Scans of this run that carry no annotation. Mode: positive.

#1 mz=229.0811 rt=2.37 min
| m/z | rel. int. |
|---|---|
| 70.0293 | 26 |
| 84.0106 | 16 |
| 115.0252 | 87 |
| 118.0364 | 13 |
| 125.0432 | 283 |
| 126.0459 | 12 |
| 142.0390 | 53 |
| 143.0473 | 20 |
| 146.0348 | 24 |
| 153.0774 | 69 |
| 156.0557 | 11 |
| 158.0719 | 18 |
| 168.0455 | 34 |
| 170.0375 | 11 |
| 181.0753 | 599 |
| 182.0747 | 34 |
| 183.0700 | 999 |
| 184.0740 | 81 |
| 229.0794 | 41 |

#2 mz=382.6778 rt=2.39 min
| m/z | rel. int. |
|---|---|
| 70.0293 | 285 |
| 84.0109 | 126 |
| 84.0471 | 143 |
| 86.0266 | 94 |
| 86.0631 | 80 |
| 102.0240 | 151 |
| 110.0420 | 115 |
| 115.0574 | 97 |
| 120.0519 | 187 |
| 127.0584 | 113 |
| 129.0749 | 336 |
| 130.0225 | 187 |
| 130.0591 | 144 |
| 139.0603 | 88 |
| 147.0514 | 98 |
| 147.0876 | 309 |
| 155.0576 | 119 |
| 167.0585 | 466 |
| 171.0534 | 120 |
| 178.0278 | 188 |
| 183.1272 | 122 |
| 185.0704 | 174 |
| 195.0560 | 338 |
| 196.0408 | 291 |
| 213.0678 | 148 |
| 217.1149 | 337 |
| 226.1371 | 153 |
| 244.1490 | 999 |
| 245.1120 | 103 |
| 245.1520 | 140 |
| 255.0934 | 80 |
| 259.0585 | 110 |
| 264.1198 | 120 |
| 272.1209 | 362 |
| 315.1653 | 183 |
| 375.1718 | 119 |

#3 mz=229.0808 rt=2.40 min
| m/z | rel. int. |
|---|---|
| 70.0287 | 25 |
| 84.0106 | 20 |
| 115.0253 | 82 |
| 118.0368 | 11 |
| 125.0431 | 230 |
| 142.0396 | 52 |
| 146.0344 | 14 |
| 153.0772 | 39 |
| 168.0458 | 39 |
| 181.0753 | 398 |
| 182.0636 | 34 |
| 183.0700 | 999 |
| 184.0739 | 69 |
| 229.0788 | 38 |

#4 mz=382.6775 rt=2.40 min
| m/z | rel. int. |
|---|---|
| 70.0293 | 280 |
| 84.0107 | 153 |
| 84.0470 | 168 |
| 86.0268 | 82 |
| 86.0633 | 87 |
| 102.0239 | 130 |
| 110.0409 | 112 |
| 115.0570 | 87 |
| 120.0520 | 163 |
| 127.0590 | 118 |
| 129.0753 | 282 |
| 130.0226 | 225 |
| 130.0591 | 150 |
| 139.0608 | 71 |
| 147.0509 | 92 |
| 147.0875 | 291 |
| 155.0575 | 125 |
| 167.0587 | 546 |
| 171.0540 | 114 |
| 178.0279 | 169 |
| 183.1279 | 105 |
| 185.0715 | 155 |
| 195.0559 | 322 |
| 196.0401 | 298 |
| 213.0681 | 147 |
| 217.1145 | 319 |
| 226.1361 | 163 |
| 244.1492 | 999 |
| 245.1123 | 106 |
| 245.1518 | 118 |
| 255.0956 | 97 |
| 259.0600 | 100 |
| 264.1196 | 111 |
| 272.1211 | 392 |
| 315.1643 | 199 |
| 375.1722 | 126 |

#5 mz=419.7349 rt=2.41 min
| m/z | rel. int. |
|---|---|
| 70.0293 | 815 |
| 84.0108 | 167 |
| 84.0472 | 336 |
| 86.0271 | 392 |
| 86.0633 | 475 |
| 110.0413 | 207 |
| 112.0576 | 163 |
| 115.0571 | 546 |
| 116.0408 | 146 |
| 120.0523 | 260 |
| 127.0589 | 413 |
| 128.0420 | 136 |
| 129.0388 | 131 |
| 129.0747 | 999 |
| 143.0558 | 344 |
| 143.0919 | 286 |
| 155.0573 | 445 |
| 157.1091 | 259 |
| 171.0535 | 487 |
| 173.0690 | 208 |
| 175.0973 | 145 |
| 181.0749 | 210 |
| 183.1275 | 191 |
| 197.0728 | 245 |
| 209.0728 | 176 |
| 212.1209 | 204 |
| 217.1006 | 152 |
| 226.1011 | 206 |
| 226.1367 | 496 |
| 229.1367 | 813 |
| 230.1375 | 171 |
| 257.1088 | 851 |
| 269.1453 | 139 |
| 297.1474 | 167 |
| 354.1706 | 178 |
| 371.1947 | 369 |

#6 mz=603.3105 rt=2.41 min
| m/z | rel. int. |
|---|---|
| 70.0294 | 114 |
| 86.0268 | 67 |
| 115.0574 | 66 |
| 120.0525 | 35 |
| 127.0593 | 141 |
| 129.0747 | 98 |
| 130.0224 | 28 |
| 136.0495 | 97 |
| 141.0756 | 32 |
| 143.0558 | 73 |
| 147.0514 | 187 |
| 155.0571 | 145 |
| 159.0535 | 28 |
| 169.1105 | 118 |
| 171.0536 | 155 |
| 186.1019 | 28 |
| 187.0507 | 28 |
| 187.0870 | 28 |
| 189.0659 | 95 |
| 197.1081 | 174 |
| 198.1093 | 32 |
| 226.1007 | 49 |
| 227.0850 | 52 |
| 233.1108 | 78 |
| 242.0970 | 46 |
| 244.1127 | 999 |
| 245.1153 | 133 |
| 261.1075 | 68 |
| 268.1154 | 40 |
| 269.1449 | 27 |
| 360.1829 | 43 |
| 407.1848 | 98 |
| 408.1866 | 28 |
| 504.2421 | 55 |
| 544.2786 | 30 |
| 603.3111 | 183 |

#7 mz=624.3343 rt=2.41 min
| m/z | rel. int. |
|---|---|
| 70.0292 | 17 |
| 127.0587 | 23 |
| 129.0748 | 15 |
| 143.0554 | 10 |
| 155.0572 | 35 |
| 171.0537 | 24 |
| 187.0868 | 26 |
| 189.0662 | 13 |
| 226.1004 | 12 |
| 244.1128 | 14 |
| 268.1143 | 17 |
| 331.9431 | 17 |
| 357.1676 | 37 |
| 393.9635 | 28 |
| 413.9696 | 19 |
| 415.9652 | 17 |
| 454.2241 | 91 |
| 455.2267 | 27 |
| 455.9818 | 25 |
| 457.9781 | 11 |
| 475.9891 | 30 |
| 477.9848 | 51 |
| 511.2476 | 16 |
| 540.0027 | 135 |
| 541.0065 | 17 |
| 558.0143 | 43 |
| 622.0286 | 999 |
| 624.3337 | 20 |

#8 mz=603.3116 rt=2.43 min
| m/z | rel. int. |
|---|---|
| 70.0292 | 131 |
| 84.0468 | 27 |
| 86.0268 | 72 |
| 115.0574 | 65 |
| 120.0520 | 27 |
| 127.0592 | 152 |
| 129.0748 | 97 |
| 130.0228 | 43 |
| 136.0492 | 109 |
| 141.0766 | 28 |
| 143.0557 | 80 |
| 147.0514 | 190 |
| 155.0572 | 135 |
| 159.0522 | 25 |
| 169.1109 | 162 |
| 171.0539 | 152 |
| 186.1027 | 29 |
| 187.0495 | 29 |
| 187.0871 | 30 |
| 189.0659 | 80 |
| 197.1082 | 196 |
| 198.1091 | 31 |
| 226.1005 | 41 |
| 226.1369 | 26 |
| 227.0851 | 73 |
| 233.1117 | 83 |
| 242.0972 | 40 |
| 244.1129 | 999 |
| 245.1155 | 152 |
| 261.1085 | 67 |
| 268.1161 | 40 |
| 360.1826 | 39 |
| 407.1847 | 96 |
| 408.1885 | 25 |
| 504.2407 | 52 |
| 603.3102 | 183 |

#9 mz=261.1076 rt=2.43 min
| m/z | rel. int. |
|---|---|
| 68.0127 | 41 |
| 70.0291 | 60 |
| 84.0470 | 29 |
| 86.0262 | 106 |
| 91.0202 | 22 |
| 93.0374 | 21 |
| 98.9433 | 53 |
| 103.0233 | 105 |
| 107.0199 | 15 |
| 110.0414 | 64 |
| 112.0577 | 12 |
| 114.0233 | 24 |
| 116.0415 | 41 |
| 116.9570 | 23 |
| 120.0523 | 999 |
| 121.0546 | 37 |
| 126.0148 | 16 |
| 129.0756 | 12 |
| 130.0380 | 32 |
| 131.0231 | 14 |
| 134.9692 | 14 |
| 136.0482 | 16 |
| 141.0404 | 15 |
| 146.0339 | 19 |
| 148.0490 | 20 |
| 151.0263 | 16 |
| 152.0327 | 26 |
| 153.0430 | 12 |
| 158.0718 | 29 |
| 160.0884 | 112 |
| 170.0453 | 226 |
| 170.0737 | 81 |
| 187.1015 | 121 |
| 215.0983 | 63 |
| 233.1090 | 14 |
| 261.1078 | 38 |

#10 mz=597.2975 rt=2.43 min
| m/z | rel. int. |
|---|---|
| 70.0293 | 245 |
| 86.0269 | 238 |
| 86.0629 | 99 |
| 115.0571 | 179 |
| 120.0522 | 119 |
| 127.0589 | 999 |
| 129.0751 | 290 |
| 141.0762 | 123 |
| 143.0555 | 233 |
| 143.0920 | 183 |
| 155.0571 | 950 |
| 156.0593 | 92 |
| 159.0533 | 114 |
| 169.0740 | 143 |
| 169.1101 | 118 |
| 171.0541 | 538 |
| 186.1030 | 111 |
| 187.0864 | 251 |
| 189.0662 | 462 |
| 226.1001 | 339 |
| 242.0975 | 169 |
| 244.1127 | 299 |
| 268.1132 | 209 |
| 285.1410 | 135 |
| 286.1617 | 93 |
| 311.1963 | 142 |
| 325.1427 | 128 |
| 357.1650 | 119 |
| 408.2151 | 96 |
| 414.1920 | 106 |
| 510.2289 | 147 |
| 520.2621 | 99 |
| 568.7830 | 107 |
| 594.3217 | 280 |
| 595.3203 | 145 |
| 597.2991 | 393 |

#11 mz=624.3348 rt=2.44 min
| m/z | rel. int. |
|---|---|
| 70.0293 | 15 |
| 86.0269 | 12 |
| 115.0576 | 11 |
| 127.0587 | 26 |
| 129.0750 | 12 |
| 143.0557 | 11 |
| 155.0574 | 33 |
| 171.0539 | 26 |
| 187.0865 | 25 |
| 189.0651 | 12 |
| 244.1123 | 13 |
| 268.1144 | 15 |
| 331.9424 | 15 |
| 351.9505 | 12 |
| 357.1674 | 27 |
| 393.9629 | 31 |
| 413.9696 | 20 |
| 415.9658 | 19 |
| 454.2233 | 59 |
| 455.2278 | 20 |
| 455.9826 | 24 |
| 475.9890 | 33 |
| 477.9841 | 50 |
| 511.2484 | 12 |
| 540.0037 | 130 |
| 541.0059 | 16 |
| 558.0146 | 42 |
| 622.0284 | 999 |
| 624.3330 | 14 |

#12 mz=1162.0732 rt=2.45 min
| m/z | rel. int. |
|---|---|
| 186.0541 | 54 |
| 204.0666 | 122 |
| 408.2193 | 58 |
| 470.2673 | 255 |
| 471.2677 | 82 |
| 479.2560 | 64 |
| 502.2946 | 118 |
| 541.3094 | 99 |
| 568.3053 | 91 |
| 596.3036 | 168 |
| 613.3323 | 139 |
| 630.3574 | 247 |
| 631.3531 | 144 |
| 667.3428 | 64 |
| 684.3682 | 81 |
| 756.3884 | 60 |
| 773.4183 | 767 |
| 774.4201 | 262 |
| 775.4218 | 61 |
| 781.3751 | 121 |
| 798.4031 | 166 |
| 799.4034 | 75 |
| 816.4114 | 57 |
| 852.4154 | 54 |
| 869.4429 | 116 |
| 941.4615 | 62 |
| 958.4907 | 999 |
| 959.4936 | 438 |
| 960.4975 | 131 |
| 1001.4852 | 65 |
| 1060.0339 | 80 |
| 1060.5305 | 99 |
| 1072.5242 | 76 |
| 1158.5455 | 109 |
| 1159.5565 | 80 |
| 1162.0712 | 407 |

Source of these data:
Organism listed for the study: Skin microbe isolates
Acquired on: impact HD
Preparation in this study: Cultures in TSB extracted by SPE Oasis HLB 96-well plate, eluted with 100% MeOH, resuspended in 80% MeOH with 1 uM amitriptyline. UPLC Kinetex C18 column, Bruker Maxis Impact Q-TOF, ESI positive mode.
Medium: TSB
Extract: SPE HLB, 100% MeOH elution
Material: culture extract of skin isolate
Setting: human skin isolate
Study: Human Skin Microbiome Isolates
